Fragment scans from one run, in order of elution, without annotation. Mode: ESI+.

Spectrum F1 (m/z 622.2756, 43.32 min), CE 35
[533.294 (4); 561.261 (100); 562.277 (47); 563.360 (4); 589.244 (10); 590.247 (5); 593.281 (27); 594.312 (15)]

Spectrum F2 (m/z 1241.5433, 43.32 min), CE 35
[559.235 (52); 583.667 (76); 647.599 (14); 814.068 (49); 816.296 (15); 821.287 (37); 946.497 (12); 968.397 (83); 1026.626 (49); 1059.548 (46); 1085.004 (22); 1181.506 (43); 1188.852 (90); 1205.358 (17); 1208.962 (55); 1218.207 (38); 1219.185 (100); 1222.877 (25)]

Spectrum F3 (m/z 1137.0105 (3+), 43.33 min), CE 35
[590.579 (29); 623.659 (10); 652.233 (9); 755.443 (9); 782.275 (13); 786.405 (6); 801.527 (8); 842.505 (15); 860.134 (30); 874.489 (10); 880.583 (10); 908.556 (10); 926.508 (39); 962.658 (15); 965.867 (13); 992.734 (8); 1007.073 (44); 1023.524 (22); 1024.453 (5); 1034.253 (13); 1035.525 (8); 1041.205 (19); 1044.381 (18); 1051.613 (10); 1072.385 (38); 1079.793 (100); 1091.688 (24); 1093.612 (9); 1109.743 (7); 1119.014 (10); 1119.910 (43); 1367.895 (38); 1397.857 (8); 1443.768 (25); 1444.729 (14); 1445.676 (6)]

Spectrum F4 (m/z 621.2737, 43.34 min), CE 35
[533.288 (5); 561.274 (100); 562.237 (22); 589.263 (10); 593.274 (27); 594.296 (5)]

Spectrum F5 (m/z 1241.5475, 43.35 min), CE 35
[515.740 (9); 637.461 (28); 700.522 (35); 808.803 (20); 821.627 (23); 834.363 (21); 880.364 (10); 963.689 (12); 979.814 (19); 1082.008 (38); 1091.391 (63); 1132.778 (13); 1177.153 (45); 1187.398 (35); 1191.249 (36); 1204.367 (16); 1208.540 (43); 1209.607 (100); 1213.306 (17); 1214.219 (25); 1223.353 (12)]

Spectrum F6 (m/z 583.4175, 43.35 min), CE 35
[221.181 (10); 377.319 (3); 385.320 (5); 399.299 (4); 425.330 (8); 477.390 (4); 491.440 (100); 565.432 (10)]

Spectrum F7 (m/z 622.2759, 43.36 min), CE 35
[533.290 (5); 561.314 (100); 562.272 (47); 563.290 (3); 589.286 (11); 590.257 (4); 593.302 (29); 594.307 (14)]

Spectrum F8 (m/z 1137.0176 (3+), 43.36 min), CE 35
[576.458 (6); 597.429 (9); 619.462 (6); 784.283 (8); 785.670 (17); 819.691 (9); 830.547 (23); 833.615 (9); 852.758 (8); 898.267 (7); 912.499 (7); 962.935 (4); 964.360 (4); 992.585 (3); 1007.393 (17); 1008.733 (23); 1023.800 (8); 1025.564 (8); 1031.558 (13); 1038.420 (5); 1067.090 (5); 1067.700 (5); 1078.175 (4); 1079.635 (100); 1080.333 (8); 1109.804 (8); 1112.911 (38); 1115.766 (10); 1119.941 (20); 1287.326 (5); 1444.422 (3); 1462.130 (9); 1496.218 (7)]

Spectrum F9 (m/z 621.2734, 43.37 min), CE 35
[533.339 (5); 561.326 (100); 562.332 (19); 589.293 (10); 593.312 (26); 594.303 (6)]

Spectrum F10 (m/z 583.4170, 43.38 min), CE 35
[209.189 (3); 221.103 (10); 377.385 (3); 385.385 (4); 399.412 (5); 425.415 (8); 477.253 (4); 491.346 (100); 565.367 (10)]

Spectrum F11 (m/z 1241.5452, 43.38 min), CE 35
[401.046 (5); 583.244 (12); 621.400 (21); 692.927 (14); 822.013 (100); 878.429 (15); 894.357 (27); 1002.992 (6); 1016.264 (12); 1023.682 (4); 1055.080 (21); 1091.085 (18); 1121.263 (14); 1151.413 (14); 1153.854 (9); 1163.247 (13); 1163.964 (13); 1172.773 (48); 1181.505 (9); 1182.497 (33); 1201.095 (10); 1208.673 (34); 1209.832 (30); 1218.354 (35); 1223.622 (8)]

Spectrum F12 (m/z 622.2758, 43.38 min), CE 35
[533.310 (4); 561.301 (100); 562.293 (59); 563.283 (6); 589.311 (11); 590.294 (6); 593.308 (26); 594.327 (15)]

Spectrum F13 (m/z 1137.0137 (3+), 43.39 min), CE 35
[665.300 (11); 669.038 (9); 802.284 (12); 839.518 (11); 863.722 (8); 876.426 (15); 962.127 (9); 969.633 (15); 998.620 (25); 1008.751 (19); 1020.758 (10); 1040.981 (27); 1054.705 (27); 1055.501 (11); 1079.614 (100); 1080.621 (36); 1085.598 (13); 1091.115 (11); 1109.735 (40); 1111.380 (13); 1116.909 (14); 1119.633 (27); 1212.930 (28); 1213.803 (8); 1233.731 (10); 1286.401 (8); 1287.433 (10); 1302.575 (14); 1368.758 (12); 1444.184 (77); 1444.807 (53); 1462.972 (69); 1465.717 (9); 1494.927 (15); 1501.934 (10); 1519.319 (8)]

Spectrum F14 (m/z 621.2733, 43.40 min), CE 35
[533.318 (4); 561.266 (100); 562.267 (19); 589.205 (10); 593.339 (27); 594.362 (6)]

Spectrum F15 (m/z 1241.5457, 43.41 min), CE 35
[554.523 (20); 583.202 (10); 604.420 (13); 621.225 (14); 813.706 (11); 821.801 (100); 878.260 (31); 969.211 (20); 998.472 (16); 1059.604 (14); 1084.628 (45); 1121.880 (26); 1188.104 (36); 1191.895 (14); 1203.966 (32); 1204.757 (17); 1208.894 (16); 1218.573 (23); 1222.812 (22); 1223.490 (46)]

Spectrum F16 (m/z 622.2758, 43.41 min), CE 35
[533.390 (4); 561.300 (100); 562.302 (46); 563.261 (3); 589.284 (11); 590.346 (4); 593.341 (27); 594.303 (12)]

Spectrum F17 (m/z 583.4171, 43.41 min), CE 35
[221.140 (13); 385.222 (4); 399.359 (6); 425.380 (11); 477.431 (4); 491.294 (100); 565.435 (11)]

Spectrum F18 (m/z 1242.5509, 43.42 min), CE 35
[345.352 (4); 500.797 (7); 529.423 (3); 533.563 (5); 561.344 (16); 583.331 (11); 619.445 (10); 621.346 (100); 647.618 (7); 648.808 (3); 679.523 (10); 810.865 (13); 815.108 (10); 822.133 (60); 824.862 (4); 1101.743 (5); 1104.482 (4); 1111.169 (7); 1141.567 (8); 1171.927 (8); 1209.355 (18); 1219.509 (21)]

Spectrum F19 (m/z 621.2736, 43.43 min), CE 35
[533.294 (4); 561.271 (100); 562.320 (21); 589.267 (11); 593.303 (28); 594.323 (6)]

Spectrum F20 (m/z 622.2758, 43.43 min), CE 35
[533.343 (4); 561.338 (100); 562.270 (46); 563.326 (4); 589.299 (11); 590.287 (5); 593.295 (27); 594.262 (14)]

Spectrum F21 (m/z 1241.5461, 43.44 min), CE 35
[421.160 (15); 475.134 (24); 480.344 (20); 633.068 (19); 740.521 (39); 830.162 (46); 1031.312 (45); 1098.588 (27); 1100.229 (14); 1107.568 (20); 1121.243 (11); 1135.560 (48); 1154.756 (13); 1179.009 (13); 1187.808 (32); 1196.438 (78); 1200.024 (100); 1201.529 (44); 1204.312 (65); 1209.876 (75); 1213.922 (57); 1218.465 (83); 1219.549 (14); 1222.755 (50); 1223.895 (28); 1226.827 (39)]

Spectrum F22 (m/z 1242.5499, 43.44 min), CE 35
[417.374 (14); 447.260 (10); 533.292 (13); 555.301 (8); 561.602 (6); 583.447 (36); 593.229 (27); 607.144 (26); 608.477 (26); 613.819 (16); 616.183 (30); 621.039 (100); 657.154 (23); 804.744 (16); 821.676 (69); 823.026 (5); 879.675 (18); 901.682 (27); 960.591 (18); 961.859 (20); 963.965 (35); 1092.702 (6); 1125.857 (26); 1143.842 (23); 1182.578 (41); 1191.549 (57); 1203.558 (13); 1205.028 (10); 1223.392 (31)]

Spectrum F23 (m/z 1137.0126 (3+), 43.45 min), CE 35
[439.013 (7); 570.585 (10); 573.460 (8); 765.078 (11); 863.106 (7); 870.653 (12); 935.349 (13); 967.380 (8); 995.235 (7); 1001.112 (14); 1007.864 (6); 1008.654 (7); 1031.619 (17); 1035.156 (19); 1040.562 (13); 1052.672 (13); 1079.714 (100); 1080.531 (8); 1093.537 (5); 1109.383 (7); 1111.190 (13); 1112.173 (5); 1117.002 (6); 1119.723 (20); 1120.684 (5); 1214.105 (11); 1286.641 (9); 1368.815 (7); 1444.536 (62); 1445.481 (7); 1462.625 (21); 1467.806 (6); 1510.427 (7); 1525.961 (6); 1558.948 (8); 1654.939 (5)]

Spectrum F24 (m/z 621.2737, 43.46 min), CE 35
[533.294 (4); 561.344 (100); 562.276 (20); 589.286 (10); 593.289 (27); 594.286 (6)]

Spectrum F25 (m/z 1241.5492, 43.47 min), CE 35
[647.447 (8); 726.269 (33); 731.058 (8); 778.444 (10); 812.976 (75); 822.319 (76); 963.049 (32); 1014.461 (17); 1030.717 (50); 1043.433 (16); 1081.447 (14); 1167.943 (7); 1203.689 (64); 1208.519 (18); 1210.014 (12); 1212.729 (21); 1218.727 (100)]

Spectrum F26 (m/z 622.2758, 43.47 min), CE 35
[533.315 (4); 561.290 (100); 562.293 (61); 563.285 (7); 589.203 (8); 590.274 (7); 593.317 (24); 594.336 (18)]

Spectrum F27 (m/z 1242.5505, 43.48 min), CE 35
[390.361 (18); 419.140 (28); 453.046 (6); 486.527 (13); 559.582 (7); 561.594 (49); 583.148 (7); 585.219 (4); 603.391 (5); 621.325 (100); 622.978 (14); 648.489 (37); 684.708 (6); 719.307 (12); 821.465 (35); 823.688 (15); 900.553 (5); 909.391 (10); 926.687 (6); 956.763 (12); 964.691 (8); 1031.199 (12); 1043.551 (15); 1061.037 (15); 1119.666 (67); 1139.608 (40); 1156.004 (16); 1161.244 (4); 1180.115 (15); 1201.534 (23); 1210.315 (15); 1211.945 (4); 1213.335 (9); 1224.371 (12); 1225.106 (8)]

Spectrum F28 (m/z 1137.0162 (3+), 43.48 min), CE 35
[469.116 (16); 548.535 (10); 671.772 (6); 675.734 (7); 762.562 (4); 773.665 (6); 781.644 (5); 802.347 (13); 811.739 (6); 852.563 (5); 877.948 (10); 926.950 (8); 948.979 (11); 973.592 (16); 998.811 (5); 1023.650 (14); 1031.573 (16); 1051.650 (13); 1053.215 (6); 1055.634 (5); 1075.773 (10); 1079.684 (100); 1092.119 (7); 1109.525 (30); 1110.681 (14); 1115.655 (14); 1118.008 (13); 1119.829 (19); 1121.405 (10); 1213.216 (5); 1301.883 (6); 1330.946 (9); 1412.404 (11); 1444.768 (28); 1500.492 (6); 1527.883 (7)]

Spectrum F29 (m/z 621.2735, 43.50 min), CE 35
[533.271 (4); 561.328 (100); 562.287 (22); 589.258 (11); 593.272 (29); 594.306 (7)]

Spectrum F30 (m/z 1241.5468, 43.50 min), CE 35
[468.233 (11); 583.328 (30); 591.132 (44); 613.324 (55); 822.087 (36); 864.939 (65); 898.591 (27); 969.463 (24); 978.508 (32); 1010.714 (22); 1061.677 (32); 1121.538 (22); 1155.584 (16); 1181.966 (23); 1196.089 (100); 1196.790 (56); 1209.770 (28); 1212.448 (17); 1213.473 (18); 1221.215 (17)]

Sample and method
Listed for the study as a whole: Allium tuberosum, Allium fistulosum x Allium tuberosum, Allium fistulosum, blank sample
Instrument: LTQ-FT (Thermo Fisher Scientific)
Run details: cultivar: Kinumidori; tissue: leaf; organism: Allium tuberosum
Data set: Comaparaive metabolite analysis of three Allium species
